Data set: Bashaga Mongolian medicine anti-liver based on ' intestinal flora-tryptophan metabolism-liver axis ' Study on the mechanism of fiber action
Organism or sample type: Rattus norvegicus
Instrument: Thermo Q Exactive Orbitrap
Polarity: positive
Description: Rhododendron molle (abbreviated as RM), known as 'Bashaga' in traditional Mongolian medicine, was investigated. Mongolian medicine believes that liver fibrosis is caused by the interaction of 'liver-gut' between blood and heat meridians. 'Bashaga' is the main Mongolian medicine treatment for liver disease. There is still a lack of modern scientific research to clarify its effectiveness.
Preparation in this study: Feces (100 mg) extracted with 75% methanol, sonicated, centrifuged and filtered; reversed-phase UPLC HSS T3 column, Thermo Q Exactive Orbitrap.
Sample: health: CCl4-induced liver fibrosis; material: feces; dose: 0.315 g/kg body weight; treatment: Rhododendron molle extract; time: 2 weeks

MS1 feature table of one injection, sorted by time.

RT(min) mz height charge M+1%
5.26 445.304 2.6e6 1 30
5.30 149.023 6.0e6 1 7
5.30 595.348 5.2e6 1 33
5.37 500.343 3.9e6 1 23
5.37 471.347 3.8e6 1 35
5.37 330.264 3.0e6 1 21
5.37 366.311 2.6e6 - -
5.44 367.332 6.7e6 1 24
5.48 577.240 9.0e6 1 35
5.48 318.300 6.8e6 1 19
5.51 375.289 6.0e7 1 26
5.51 302.305 2.3e7 1 19
5.51 407.279 5.3e6 1 27
5.51 102.034 3.8e6 - -
5.51 429.261 3.4e6 1 31
5.55 270.315 5.7e7 1 19
5.55 346.331 4.8e6 - -
5.59 288.289 2.3e7 1 16
5.62 357.260 8.4e6 - -
5.62 413.266 6.4e6 1 27
5.62 357.249 3.8e6 - -
5.62 344.316 3.6e6 - -
5.62 443.240 3.1e6 - -
5.66 357.278 1.8e9 1 26
5.66 339.268 6.0e7 1 26
5.66 221.153 4.8e7 1 16
5.66 161.132 2.5e7 1 14
5.66 275.200 1.8e7 1 17
5.66 373.200 1.1e7 1 24
5.66 175.148 1.1e7 1 17
5.66 135.117 9.1e6 1 9
5.66 243.211 8.9e6 1 19
5.66 247.169 8.8e6 1 16
5.66 321.257 8.5e6 1 26
5.66 391.211 7.6e6 1 25
5.66 207.138 6.4e6 1 12
5.66 189.164 5.8e6 1 20
5.66 215.179 5.8e6 1 17
5.66 229.195 5.0e6 1 23
5.66 147.117 4.8e6 1 14
5.66 149.132 4.8e6 1 14
5.66 133.101 4.7e6 - -
5.66 289.216 4.6e6 1 16
5.66 203.179 4.5e6 1 17
5.66 235.169 4.4e6 1 17
5.66 261.185 4.3e6 1 17
5.66 118.065 4.2e6 - -
5.66 195.138 4.2e6 - -
5.66 201.164 3.7e6 - -
5.66 181.122 3.6e6 - -
5.66 119.086 3.6e6 - -
5.66 121.101 3.2e6 - -
5.66 203.143 3.0e6 - -
5.66 233.153 2.9e6 1 10
5.66 785.591 2.9e6 - -
5.66 616.405 2.8e6 2 84
5.69 475.339 3.5e6 1 22
5.69 431.276 3.2e6 1 25
5.73 617.330 8.2e6 1 33
5.76 270.315 2.2e8 1 20
5.76 595.348 8.2e6 1 44
5.76 335.258 4.6e6 1 20
5.76 455.315 3.8e6 1 29
5.80 597.364 1.6e8 1 37
5.80 619.346 4.9e7 1 36
5.80 180.102 1.6e7 1 11
5.80 651.283 2.8e6 1 40
5.83 282.279 1.1e7 1 17
5.83 300.290 6.3e6 1 18
5.87 286.274 4.1e6 1 21
5.87 457.331 4.1e6 1 30
5.91 450.405 5.3e6 1 28
5.91 558.385 2.7e6 1 25
5.94 413.266 2.9e6 1 29
5.98 391.284 9.1e7 1 26
6.01 470.296 2.9e6 - -
6.05 373.273 3.2e7 1 25
6.05 355.263 3.0e7 1 25
6.05 135.081 4.5e6 1 10
6.05 337.252 4.2e6 1 25
6.05 226.123 3.6e6 - -
6.05 332.316 3.1e6 1 19
6.09 302.305 5.8e7 1 19
6.09 297.242 5.4e6 1 18
6.09 279.232 5.1e6 1 19
6.09 389.268 4.2e6 1 28
6.09 284.295 4.0e6 1 18
6.23 425.341 1.0e7 1 32
6.27 357.278 1.2e8 1 26
6.27 375.289 1.4e7 1 27
6.27 457.331 1.0e7 1 34
6.27 339.268 8.3e6 1 24
6.27 311.185 6.3e6 1 16
6.27 439.320 5.8e6 1 34
6.27 669.490 4.9e6 1 41
6.27 443.352 4.5e6 1 30
6.30 298.347 2.2e7 1 20
6.30 426.261 9.3e6 1 20
6.34 102.034 3.4e6 - -
6.34 314.305 2.6e6 - -
6.37 300.290 1.8e7 1 21
6.41 316.321 1.7e7 1 21
6.41 409.342 3.0e6 1 27
6.45 391.284 8.8e7 1 25
6.45 376.259 8.5e7 1 22
6.45 373.273 5.7e7 1 26
6.45 355.263 4.1e7 1 24
6.45 413.266 2.5e7 1 26
6.45 803.542 1.1e7 1 55
6.45 309.257 9.6e6 1 23
6.45 398.241 9.6e6 1 21
6.45 337.252 4.3e6 1 25
6.45 498.243 4.0e6 1 26
6.45 798.586 3.1e6 - -
6.45 888.519 3.1e6 - -
6.45 421.317 3.0e6 1 23
6.48 330.336 4.1e6 1 19
6.52 440.277 7.1e6 1 22
6.55 415.211 9.5e6 1 26
6.55 110.020 3.8e6 - -
6.55 528.337 3.4e6 1 23
6.59 302.305 3.7e6 1 20
6.63 286.310 4.8e6 1 17
6.63 371.258 4.3e6 1 23
6.66 111.021 5.6e6 - -
6.70 455.315 7.5e6 1 30
6.70 437.305 5.0e6 1 29
6.70 314.305 3.4e6 1 17
6.77 440.277 2.1e7 1 23
6.77 443.352 1.1e7 1 29
6.77 483.344 6.1e6 1 31
6.77 300.290 3.3e6 1 23
6.81 441.336 4.0e7 1 31
6.81 459.347 2.0e7 1 29
6.81 423.325 1.2e7 1 28
6.81 284.295 5.3e6 1 18
6.81 177.164 4.4e6 1 14
6.81 385.342 3.1e6 - -
6.84 183.081 3.8e7 1 13
6.84 118.065 3.4e6 - -
6.88 425.341 8.6e6 1 32
6.95 209.154 4.4e6 1 13
6.95 478.293 2.7e6 - -
7.02 427.357 2.6e7 1 31
7.02 409.346 7.4e6 1 29
7.06 316.321 1.1e7 1 20
7.06 111.021 6.7e6 - -
7.06 520.340 3.4e6 - -
7.06 445.368 3.0e6 1 29
7.17 582.342 4.0e6 1 37
7.21 441.336 1.2e7 1 29
7.21 415.320 5.9e6 1 30
7.21 478.292 3.4e6 1 32
7.21 177.164 2.7e6 - -
7.21 468.368 2.7e6 - -
7.24 357.278 1.5e9 1 26
7.24 785.591 4.9e8 1 52
7.24 339.268 1.0e8 1 26
7.24 807.573 9.3e7 1 51
7.24 375.289 4.5e7 1 23
7.24 415.281 4.1e7 1 24
7.24 767.581 2.5e7 1 47
7.24 604.324 2.0e7 1 36
7.24 321.257 2.0e7 1 21
7.24 215.179 1.7e7 1 17
7.24 243.211 1.4e7 1 23
7.24 229.195 1.1e7 1 19
7.24 195.138 9.0e6 1 17
7.24 189.164 8.4e6 1 14
7.24 221.153 7.4e6 1 12
7.24 247.169 7.2e6 1 16
7.24 146.060 6.6e6 1 7
7.24 175.148 6.5e6 1 12
7.24 261.185 6.1e6 1 17
7.24 275.200 6.1e6 1 23
7.24 135.117 6.0e6 - -
7.24 531.273 5.9e6 1 23
7.24 203.179 5.7e6 1 12
7.24 147.117 5.5e6 - -
7.24 839.510 5.3e6 1 48
7.24 161.132 5.0e6 - -
7.24 133.101 4.8e6 - -
7.24 149.132 4.5e6 - -
7.24 201.164 4.3e6 1 20
7.24 235.169 4.3e6 - -
7.24 207.138 4.2e6 1 9
7.24 490.246 4.2e6 1 36
7.24 119.086 4.2e6 - -
7.24 192.065 4.1e6 - -
7.24 118.065 4.0e6 - -
7.24 181.122 3.9e6 - -
7.24 263.200 3.7e6 1 21
7.24 301.216 3.1e6 1 25
7.24 159.117 3.1e6 - -
7.24 608.418 3.0e6 2 102
7.24 249.185 3.0e6 - -
7.24 121.101 3.0e6 - -
7.24 823.542 2.8e6 1 48
7.24 473.324 2.7e6 1 24
7.27 542.321 5.5e6 - -
